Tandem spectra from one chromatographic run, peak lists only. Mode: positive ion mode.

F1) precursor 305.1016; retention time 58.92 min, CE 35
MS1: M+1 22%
202.9916	100

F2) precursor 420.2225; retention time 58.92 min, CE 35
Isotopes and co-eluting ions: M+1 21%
284.0162	100
248.9169	67
137.0522	48
402.1321	38
230.9765	31
357.1835	17
153.9237	13
405.9382	12
207.1466	11
397.2014	10
367.1914	6
385.2827	6
323.0625	6
328.2198	6

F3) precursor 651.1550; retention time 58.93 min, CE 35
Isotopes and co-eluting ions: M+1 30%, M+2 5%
271.0402	100
272.1319	91
520.1252	81
519.3115	43
434.1901	7
566.2672	7
634.1491	4
476.1749	3
565.4229	3
433.1823	3
404.1697	3
403.3480	2

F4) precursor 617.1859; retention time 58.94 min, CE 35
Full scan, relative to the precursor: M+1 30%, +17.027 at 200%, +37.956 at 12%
599.1517	100
573.3691	10
572.6628	10
405.1335	10
463.3017	8
398.9941	7
411.1507	6
531.7154	6
301.2267	6
555.3833	6
579.2482	6
413.2885	5
397.4332	5
600.2748	5

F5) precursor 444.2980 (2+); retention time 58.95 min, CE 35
490.2504	100
402.2874	81
534.2523	56
429.2068	53
147.0492	27
358.2657	19
385.2745	19
473.1501	16
340.9744	13
427.3456	12
297.2485	10
578.5056	9
426.3594	9
190.8034	8

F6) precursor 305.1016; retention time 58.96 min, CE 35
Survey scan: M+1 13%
202.9634	100

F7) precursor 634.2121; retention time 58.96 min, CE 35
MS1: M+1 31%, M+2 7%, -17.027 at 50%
617.1325	100
590.9985	54
553.7871	52
255.1278	44
503.1349	30
598.9958	19
270.8809	17
612.6916	15
403.0504	12
418.0535	12
573.4312	11
265.1022	10
453.1680	10
287.1785	10

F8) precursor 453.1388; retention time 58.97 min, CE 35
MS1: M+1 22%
147.0041	100
435.1581	43
351.1310	27
290.9832	22
255.0194	17
271.0203	16
309.1889	15
231.1296	8
289.0724	8
399.1198	7
365.1998	6
165.1404	6
425.3361	4
227.1317	4

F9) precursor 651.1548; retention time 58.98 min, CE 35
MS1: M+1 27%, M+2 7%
271.0360	100
519.1386	58
565.0734	6
433.1164	5
475.0619	3
403.1755	2

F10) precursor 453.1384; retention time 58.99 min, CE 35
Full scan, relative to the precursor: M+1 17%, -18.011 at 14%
147.0083	100
351.1732	37
435.3359	23
291.0296	18
309.1603	16
271.0378	14
231.1698	11
255.0341	8
273.1258	8
417.1109	8
253.1389	8
288.9054	6
393.2419	5
209.0747	5

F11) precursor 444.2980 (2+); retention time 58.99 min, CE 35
490.2554	100
402.3078	83
534.2134	57
429.2649	43
147.0490	27
385.1978	20
358.2437	20
473.2581	16
341.1625	13
578.1295	10
190.9243	9
297.2594	9
427.2300	8
380.7911	7

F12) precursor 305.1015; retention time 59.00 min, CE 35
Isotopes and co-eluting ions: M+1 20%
202.9637	100

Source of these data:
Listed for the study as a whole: Petroselinum crispum, blank sample
Mass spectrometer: LTQ-FT (Thermo Fisher Scientific)
Sample: organism: Petroselinum crispum; treatment: greenhouse grown, 15N labeled; cultivar: Paramount; tissue: shoot
Project: LC-MS analysis of parsley
